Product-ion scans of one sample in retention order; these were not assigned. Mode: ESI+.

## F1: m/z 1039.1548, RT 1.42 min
1039.1555 100
542.3203 17
518.3186 13
1014.6759 12
519.3152 11
459.2527 6
518.3294 5
543.3299 4
543.3135 4
104.1075 4

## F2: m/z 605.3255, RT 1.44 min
605.3192 100
547.3572 90
546.3514 12
184.0738 11
59.0626 6
529.3456 5
425.1473 3

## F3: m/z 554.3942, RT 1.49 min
496.3389 100
184.0732 18
554.3919 13
478.3290 8

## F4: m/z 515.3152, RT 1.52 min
515.3136 100
478.3279 12
104.1078 7
485.7730 5
431.1895 4
478.2549 3
162.9470 3
313.2721 3
316.9510 2
260.9280 2

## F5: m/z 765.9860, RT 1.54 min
518.3206 100
459.2476 23
765.9869 23

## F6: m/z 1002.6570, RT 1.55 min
1002.6559 100
991.6702 13
496.3401 5
518.3192 2
754.9885 1
478.3249 1
510.3560 1
910.5404 1
999.4462 1

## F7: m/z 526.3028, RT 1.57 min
518.3201 100
526.3015 99
459.2473 54
509.4048 29
475.2205 28
104.1069 15
203.0080 8
508.3082 8
186.0783 7
177.1160 7

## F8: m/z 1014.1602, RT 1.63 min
518.3214 100
1014.1512 78
459.2489 27
519.3232 21

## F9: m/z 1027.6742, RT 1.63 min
1027.6615 100
1014.6537 14
518.3217 13
1013.6518 9
1015.6591 8
519.3238 5
544.3375 5
532.3383 3
459.2473 3
545.3381 2

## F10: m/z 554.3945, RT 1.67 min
496.3388 100
554.3912 14
184.0728 12
478.3290 7

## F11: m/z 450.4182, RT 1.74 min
450.4150 100
88.1126 61
433.1539 12
59.0643 3
433.2081 3
433.3073 2

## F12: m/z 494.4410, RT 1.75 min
494.4422 100
88.1135 39
435.1759 5
184.0786 5
104.1048 4
477.2192 4
477.3120 3
477.2889 3
228.9998 3
396.1007 2

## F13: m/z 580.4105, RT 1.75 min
522.3551 100
580.4084 17
184.0732 11
504.3459 7

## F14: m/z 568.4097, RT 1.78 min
510.3555 100
184.0729 32
568.4105 15
492.3430 5
509.2677 4

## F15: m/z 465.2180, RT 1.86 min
235.1479 100
331.1459 62
465.2162 40
220.1259 32
237.1646 27
313.1356 14
223.1479 12
197.0720 11
259.0109 10
119.0858 10

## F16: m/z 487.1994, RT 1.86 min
487.2012 100
219.0535 14
353.1275 4
88.1124 1
470.3334 1
311.0771 1

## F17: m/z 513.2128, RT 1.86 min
457.1524 100
513.2125 44
184.0726 6
186.0767 5
495.3523 4
185.0758 3

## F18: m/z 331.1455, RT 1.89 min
220.1249 100
235.1478 95
331.1469 17
313.1354 7
98.9839 6
205.1024 6
314.1492 6
91.0554 6
223.1475 5
237.1632 5

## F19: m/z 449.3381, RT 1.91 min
449.3409 100
59.0634 40
431.3467 9
393.0695 9
366.2070 7
350.3416 6
350.3098 3
100.1154 2

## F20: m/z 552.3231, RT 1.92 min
552.3216 100
88.1127 36
237.1651 9
119.0874 8
455.1461 6
535.3105 6
493.2542 3
511.1866 3
451.1412 2
297.1314 2

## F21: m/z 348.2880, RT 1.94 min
331.0039 100
98.9850 57
235.1481 54
330.9876 40
220.1232 31
313.2487 29
253.0054 26
331.2832 23
176.9878 20
313.1448 13

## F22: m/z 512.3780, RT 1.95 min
184.0736 100
494.3525 75
185.0771 45
186.0781 36
104.1081 24
327.2011 11
105.1114 9
125.0002 6
329.2965 6
510.7360 4

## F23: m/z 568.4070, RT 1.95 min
510.3562 100
568.4073 15
184.0740 14
492.3459 8

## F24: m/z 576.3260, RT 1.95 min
576.3288 100
531.2745 38
88.1137 17
119.0863 15
263.1283 5
397.2005 4
133.0665 3
411.1815 3
235.1522 1
243.1007 1

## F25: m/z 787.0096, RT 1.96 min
532.3369 100
787.0134 28
473.2667 27

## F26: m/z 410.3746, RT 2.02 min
410.3723 100
59.0637 39
149.0262 6
393.2838 5
375.2479 3
88.1127 2
262.9843 2
240.1362 2
375.2653 2
84.0783 1

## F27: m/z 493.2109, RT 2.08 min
433.1535 100
377.0917 44
335.1774 26
321.0277 21
279.1150 15
223.0513 14
271.2063 14
434.2751 8
493.2143 7
215.1426 6

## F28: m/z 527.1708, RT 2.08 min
527.1710 100
510.1897 45
454.1221 12
184.0747 10
471.1086 10
510.4020 9
186.0764 7
185.0754 6
327.1960 6
133.0847 3

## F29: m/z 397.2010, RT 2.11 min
397.2014 100
119.0863 55
263.1232 10
352.3218 10
296.1955 5
380.3367 4
295.1954 4
207.0977 4
133.0649 4
117.0715 3

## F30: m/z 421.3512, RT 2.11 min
421.3474 100
361.2213 66
239.1494 64
133.0881 24
404.1555 15
377.2419 12
89.0612 10
326.0467 9
301.1994 7
301.2206 7

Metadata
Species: Rattus norvegicus
Treatment: untrained control
Material: plasma
Sex: Male
Strain: high capacity runner (HCR)
Time: 126 week of age
Method: RP LC-QTOF
Project: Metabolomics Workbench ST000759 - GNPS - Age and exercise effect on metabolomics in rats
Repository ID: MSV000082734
